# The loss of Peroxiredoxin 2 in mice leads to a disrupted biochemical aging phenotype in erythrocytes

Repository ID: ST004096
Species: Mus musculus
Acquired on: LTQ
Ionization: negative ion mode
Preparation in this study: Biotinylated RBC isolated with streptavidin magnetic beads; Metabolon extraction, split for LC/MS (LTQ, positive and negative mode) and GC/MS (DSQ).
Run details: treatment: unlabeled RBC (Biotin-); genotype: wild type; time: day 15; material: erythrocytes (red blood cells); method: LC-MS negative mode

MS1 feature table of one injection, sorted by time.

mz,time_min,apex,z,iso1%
356.2,5.52,9.1e3,-,-
398.1,5.52,7.6e3,-,-
775.6,5.52,6.5e3,-,-
687.5,5.52,6.1e3,-,-
689.7,5.52,5.7e3,-,-
220.3,5.52,5.2e3,-,-
578.8,5.52,4.5e3,-,-
726.5,5.52,4.1e3,-,-
371.2,5.53,1.1e4,-,-
148.2,5.53,1.1e4,-,-
195.2,5.53,1.1e4,-,-
413.0,5.53,1.1e4,-,-
355.3,5.53,9.7e3,-,-
375.2,5.53,9.1e3,-,-
677.9,5.53,8.8e3,-,-
294.3,5.53,8.0e3,-,-
180.2,5.53,7.5e3,-,-
462.3,5.53,7.0e3,-,-
411.4,5.53,6.1e3,-,-
557.3,5.53,5.0e3,-,-
732.9,5.53,4.9e3,-,-
590.7,5.53,4.4e3,-,-
552.8,5.53,3.4e3,-,-
761.7,5.53,1.5e4,-,-
621.6,5.53,9.9e3,-,-
460.5,5.53,9.4e3,-,-
496.6,5.53,6.0e3,-,-
463.4,5.53,5.5e3,-,-
715.6,5.53,4.7e3,-,-
587.3,5.53,3.8e3,-,-
692.4,5.54,1.1e4,-,-
341.4,5.54,1.1e4,-,-
480.6,5.54,1.1e4,-,-
348.4,5.54,9.6e3,-,-
495.3,5.54,6.2e3,-,-
408.7,5.54,6.0e3,-,-
370.1,5.54,5.4e3,-,-
741.6,5.54,4.3e3,-,-
539.6,5.54,4.1e3,-,-
776.8,5.54,4.1e3,-,-
238.3,5.54,4.1e3,-,-
522.9,5.54,3.9e3,-,-
398.6,5.55,1.5e4,-,-
719.6,5.55,1.2e4,-,-
423.3,5.55,1.1e4,-,-
394.3,5.55,9.9e3,-,-
456.8,5.55,9.5e3,-,-
520.9,5.55,9.4e3,-,-
499.3,5.55,9.3e3,-,-
645.8,5.55,9.0e3,-,-
804.6,5.55,7.8e3,-,-
883.8,5.55,7.5e3,-,-
292.4,5.55,7.2e3,-,-
722.9,5.55,5.6e3,-,-
272.3,5.55,5.2e3,-,-
592.0,5.55,4.1e3,-,-
684.3,5.55,3.5e3,-,-
703.3,5.55,3.2e3,-,-
110.2,5.55,2.5e3,-,-
459.5,5.55,1.5e4,-,-
162.2,5.55,1.4e4,-,-
427.2,5.55,1.4e4,-,-
327.3,5.55,1.1e4,-,-
518.5,5.55,9.4e3,-,-
460.9,5.55,9.1e3,-,-
679.0,5.55,8.4e3,-,-
819.0,5.55,8.2e3,-,-
428.2,5.55,7.3e3,-,-
554.5,5.55,7.2e3,-,-
696.3,5.55,5.1e3,-,-
629.4,5.55,4.8e3,-,-
349.2,5.55,4.3e3,-,-
652.9,5.55,4.2e3,-,-
639.6,5.55,3.4e3,-,-
920.1,5.55,2.6e3,-,-
506.7,5.56,1.1e4,-,-
692.0,5.56,9.6e3,-,-
424.8,5.56,6.1e3,-,-
595.0,5.56,5.4e3,-,-
777.7,5.56,4.8e3,-,-
611.6,5.56,4.7e3,-,-
156.2,5.56,4.4e3,-,-
780.6,5.56,3.5e3,-,-
392.5,5.57,1.4e4,-,-
877.6,5.57,1.3e4,-,-
342.6,5.57,9.2e3,-,-
477.5,5.57,7.7e3,-,-
425.4,5.57,7.4e3,-,-
863.3,5.57,6.9e3,-,-
142.3,5.57,6.3e3,-,-
485.5,5.57,5.3e3,-,-
494.4,5.57,4.8e3,-,-
514.5,5.57,3.8e3,-,-
814.7,5.57,3.7e3,-,-
583.6,5.57,3.6e3,-,-
519.5,5.57,1.0e4,-,-
386.6,5.57,9.9e3,-,-
796.3,5.57,9.1e3,-,-
731.5,5.57,8.5e3,-,-
324.3,5.57,8.5e3,-,-
408.3,5.57,7.9e3,-,-
840.7,5.57,4.4e3,-,-
610.5,5.57,4.0e3,-,-
904.7,5.57,3.3e3,-,-
821.2,5.58,9.7e3,-,-
502.3,5.58,6.8e3,-,-
467.4,5.58,6.2e3,-,-
626.5,5.58,5.6e3,-,-
402.1,5.58,5.2e3,-,-
886.5,5.58,5.1e3,-,-
665.5,5.58,4.1e3,-,-
455.3,5.58,3.5e3,-,-
169.2,5.58,1.3e4,-,-
878.6,5.58,9.1e3,-,-
884.2,5.58,8.0e3,-,-
619.7,5.58,6.5e3,-,-
643.3,5.58,6.3e3,-,-
836.1,5.58,5.8e3,-,-
791.6,5.59,1.5e4,-,-
476.5,5.59,1.0e4,-,-
464.7,5.59,9.1e3,-,-
326.4,5.59,9.0e3,-,-
695.6,5.59,7.1e3,-,-
782.6,5.59,5.7e3,-,-
716.5,5.59,4.3e3,-,-
622.6,5.60,1.0e4,-,-
437.4,5.60,7.9e3,-,-
714.5,5.60,6.5e3,-,-
377.2,5.60,1.5e4,-,-
312.5,5.60,1.4e4,-,-
505.8,5.60,1.2e4,-,-
599.6,5.60,1.1e4,-,-
802.4,5.60,9.3e3,-,-
465.6,5.60,9.2e3,-,-
623.8,5.60,8.3e3,-,-
691.2,5.60,8.0e3,-,-
451.5,5.60,7.9e3,-,-
374.7,5.60,7.5e3,-,-
732.7,5.60,6.7e3,-,-
504.9,5.60,6.3e3,-,-
856.1,5.60,4.8e3,-,-
564.5,5.61,1.4e4,-,-
138.2,5.61,1.3e4,-,-
154.2,5.61,1.3e4,-,-
479.4,5.61,1.3e4,-,-
503.4,5.61,9.2e3,-,-
493.5,5.61,9.1e3,-,-
264.2,5.61,8.5e3,-,-
668.6,5.61,7.4e3,-,-
432.3,5.61,6.3e3,-,-
536.7,5.61,5.3e3,-,-
288.4,5.61,3.9e3,-,-
486.4,5.62,1.5e4,-,-
128.1,5.62,1.4e4,-,-
441.3,5.62,1.4e4,-,-
774.6,5.62,1.3e4,-,-
361.4,5.62,1.2e4,-,-
210.1,5.62,1.2e4,-,-
556.1,5.62,1.2e4,-,-
770.5,5.62,9.4e3,1,56
130.2,5.62,9.3e3,-,-
596.3,5.62,9.1e3,-,-
401.5,5.62,9.1e3,-,-
730.9,5.62,7.6e3,-,-
557.2,5.62,7.5e3,-,-
530.6,5.62,7.3e3,-,-
434.5,5.62,7.0e3,-,-
228.2,5.63,1.5e4,-,-
534.9,5.63,1.4e4,-,-
407.5,5.63,1.3e4,-,-
588.5,5.63,1.2e4,-,-
114.2,5.63,1.2e4,-,-
412.6,5.63,1.2e4,-,-
756.3,5.63,1.2e4,-,-
212.2,5.63,1.2e4,-,-
358.3,5.63,1.2e4,-,-
116.2,5.63,1.1e4,-,-
337.2,5.63,1.1e4,-,-
527.4,5.63,1.0e4,-,-
427.3,5.63,9.4e3,-,-
818.7,5.63,9.4e3,-,-
422.9,5.63,9.1e3,-,-
627.3,5.63,9.1e3,-,-
454.2,5.63,9.0e3,-,-
595.2,5.63,8.7e3,-,-
555.5,5.63,8.1e3,-,-
456.3,5.63,8.1e3,-,-
745.6,5.63,7.7e3,-,-
414.3,5.63,7.4e3,-,-
680.0,5.63,6.1e3,-,-
507.6,5.63,5.2e3,-,-
672.8,5.63,4.2e3,-,-
209.1,5.63,1.4e4,-,-
244.2,5.63,1.4e4,-,-
652.6,5.63,1.3e4,-,-
600.5,5.63,1.3e4,-,-
314.6,5.63,1.2e4,-,-
233.3,5.63,1.2e4,-,-
794.7,5.63,1.2e4,-,-
216.3,5.63,9.7e3,-,-
